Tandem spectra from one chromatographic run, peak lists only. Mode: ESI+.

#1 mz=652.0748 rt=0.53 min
mz_values: [97.028, 112.051, 136.062, 152.057, 153.061, 176.997, 289.026]
intensity_values: [4, 16, 42, 100, 6, 2, 3]

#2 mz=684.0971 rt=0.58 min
mz_values: [69.034, 97.028, 98.032, 112.051, 113.000, 113.035, 115.040, 136.062, 148.040, 152.057, 153.061, 166.073, 191.013, 209.059, 227.032, 227.070, 321.048, 339.057]
intensity_values: [2, 35, 2, 8, 6, 3, 3, 5, 3, 100, 6, 2, 2, 3, 20, 8, 4, 2]

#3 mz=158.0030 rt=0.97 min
mz_values: [55.935, 72.937, 78.997, 88.969, 90.948, 97.008, 106.992, 107.950, 108.958, 113.964, 125.003, 125.961, 128.951, 131.975, 132.081, 135.946, 146.962, 153.956]
intensity_values: [21, 8, 5, 5, 9, 36, 33, 5, 3, 28, 100, 7, 26, 18, 3, 13, 21, 11]

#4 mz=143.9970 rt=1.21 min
mz_values: [71.049, 84.960, 85.029, 97.008, 98.060, 99.044, 102.970, 116.972, 117.980, 120.024, 120.981, 121.966, 122.019, 127.039]
intensity_values: [4, 53, 2, 7, 11, 17, 14, 6, 2, 8, 7, 11, 100, 4]

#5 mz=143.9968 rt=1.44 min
mz_values: [57.034, 71.049, 84.960, 85.029, 89.060, 97.008, 99.044, 102.001, 102.970, 116.972, 120.024, 120.981, 121.966, 122.019, 127.039]
intensity_values: [4, 9, 48, 2, 4, 7, 15, 6, 14, 5, 8, 7, 16, 100, 3]

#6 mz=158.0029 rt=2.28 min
mz_values: [55.935, 57.070, 72.937, 78.997, 86.097, 88.968, 90.948, 97.008, 106.992, 107.951, 113.964, 125.003, 125.961, 128.951, 131.975, 135.946, 146.962, 153.956]
intensity_values: [20, 2, 4, 6, 6, 5, 6, 38, 35, 3, 10, 100, 6, 22, 8, 12, 19, 10]

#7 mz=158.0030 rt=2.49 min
mz_values: [55.935, 72.938, 78.998, 88.970, 90.949, 97.009, 106.994, 107.952, 113.965, 125.005, 125.963, 128.953, 131.977, 135.948, 146.964, 153.958]
intensity_values: [20, 5, 5, 5, 6, 39, 34, 4, 10, 100, 8, 22, 8, 11, 20, 10]

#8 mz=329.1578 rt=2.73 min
mz_values: [51.986, 56.066, 70.066, 86.097, 94.867, 97.065, 121.103, 125.099, 136.064, 146.119, 165.093, 262.047, 263.917, 311.153, 329.157]
intensity_values: [4, 4, 5, 11, 4, 4, 9, 4, 6, 5, 5, 4, 5, 6, 100]

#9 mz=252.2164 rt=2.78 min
mz_values: [57.071, 71.086, 91.926, 101.061, 103.915, 105.071, 195.102, 197.120, 229.076]
intensity_values: [66, 71, 100, 84, 49, 60, 65, 70, 67]

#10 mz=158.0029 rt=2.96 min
mz_values: [55.935, 72.937, 78.997, 88.968, 90.948, 97.008, 106.992, 107.102, 107.950, 108.958, 113.964, 125.003, 125.961, 128.951, 131.975, 135.946, 146.961, 153.956]
intensity_values: [21, 5, 5, 5, 7, 40, 36, 4, 5, 3, 10, 100, 7, 24, 8, 12, 21, 11]

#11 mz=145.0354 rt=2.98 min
mz_values: [56.966, 62.929, 64.928, 71.049, 72.081, 81.034, 84.960, 85.029, 97.008, 99.044, 102.970, 103.955, 120.982, 121.966, 122.019, 123.023, 123.965, 124.015]
intensity_values: [2, 8, 3, 4, 7, 3, 17, 2, 9, 12, 5, 4, 2, 50, 100, 3, 17, 5]

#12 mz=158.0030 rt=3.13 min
mz_values: [55.935, 72.937, 78.997, 88.969, 90.948, 97.008, 106.992, 107.952, 113.964, 117.960, 125.003, 125.961, 128.951, 131.974, 135.946, 146.962, 149.987, 153.956]
intensity_values: [23, 7, 5, 6, 8, 40, 32, 5, 10, 2, 100, 8, 27, 13, 12, 21, 4, 11]

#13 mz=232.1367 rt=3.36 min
mz_values: [67.055, 69.070, 76.022, 84.961, 86.991, 87.027, 88.022, 88.076, 105.001, 106.087, 109.101, 111.117, 128.143, 143.090, 186.134, 210.954, 215.110, 232.140]
intensity_values: [21, 68, 8, 21, 17, 22, 7, 7, 7, 9, 59, 8, 37, 10, 26, 27, 100, 72]

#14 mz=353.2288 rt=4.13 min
mz_values: [55.892, 63.077, 63.932, 81.070, 95.086, 107.086, 114.983, 123.082, 133.103, 147.106, 147.118, 159.118, 255.212, 273.142, 279.246, 308.903, 353.230]
intensity_values: [3, 3, 3, 3, 5, 5, 4, 5, 4, 4, 4, 6, 5, 5, 6, 8, 100]

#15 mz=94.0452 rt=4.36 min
mz_values: [67.055, 71.029, 72.028, 80.035, 81.033]
intensity_values: [3, 100, 17, 32, 6]

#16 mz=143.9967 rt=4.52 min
mz_values: [56.965, 62.929, 71.049, 79.018, 84.960, 88.023, 97.008, 99.044, 102.970, 103.956, 116.972, 120.025, 120.981, 121.966, 122.019, 127.041, 134.014]
intensity_values: [4, 13, 3, 14, 36, 11, 6, 12, 10, 6, 3, 3, 7, 100, 59, 2, 2]

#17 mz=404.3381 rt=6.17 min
mz_values: [109.076, 110.073, 110.081, 111.079, 112.087, 191.157, 205.173, 219.189, 247.217, 261.232, 291.211, 361.293, 362.298, 364.321, 365.329, 372.309, 389.316, 390.320]
intensity_values: [100, 7, 7, 11, 7, 5, 5, 5, 8, 10, 5, 5, 4, 10, 4, 5, 76, 26]

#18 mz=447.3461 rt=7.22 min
mz_values: [57.071, 63.087, 85.102, 98.984, 127.876, 134.984, 155.011, 183.042, 184.049, 226.792, 243.837, 361.311]
intensity_values: [3, 2, 3, 31, 2, 4, 72, 100, 4, 2, 3, 2]

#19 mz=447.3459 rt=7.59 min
mz_values: [72.998, 95.086, 98.984, 155.011, 180.838, 182.055, 183.042, 184.046, 186.809, 222.021, 318.696, 322.167, 344.769, 447.349]
intensity_values: [2, 3, 35, 86, 3, 3, 100, 3, 3, 3, 3, 3, 4, 3]

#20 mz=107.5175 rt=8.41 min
mz_values: [56.966, 67.055, 67.935, 72.937, 77.002, 79.055, 81.045, 81.071, 85.007, 86.007, 87.004, 88.004, 90.948, 95.012, 97.010]
intensity_values: [2, 6, 30, 7, 5, 3, 3, 3, 6, 100, 4, 12, 3, 16, 16]

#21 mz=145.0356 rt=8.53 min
mz_values: [62.930, 71.050, 72.081, 84.960, 85.029, 97.008, 99.044, 102.970, 116.972, 118.968, 119.975, 120.981, 121.966, 122.020, 123.024, 123.966, 124.017, 127.041]
intensity_values: [3, 5, 7, 23, 2, 7, 15, 7, 3, 12, 3, 4, 20, 100, 2, 7, 3, 3]

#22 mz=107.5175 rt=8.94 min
mz_values: [67.055, 67.935, 72.938, 77.002, 79.055, 85.007, 86.006, 88.005, 95.012, 97.009]
intensity_values: [5, 19, 3, 4, 3, 5, 100, 6, 18, 12]

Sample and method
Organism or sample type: Mus musculus
Mass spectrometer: Q-Exactive
Preparation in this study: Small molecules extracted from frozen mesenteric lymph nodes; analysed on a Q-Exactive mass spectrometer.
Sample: medium: high-fat diet; genotype: LDLR knockout; material: mesenteric lymph node; latitude and longitude as deposited: 32.84 N, 117.26 W; treatment: IHH exposure in chamber; time: 6 weeks
Project: Mouse Mesenteric Lymph Node Metabolites
Keywords: Mouse, Lymph Node
Repository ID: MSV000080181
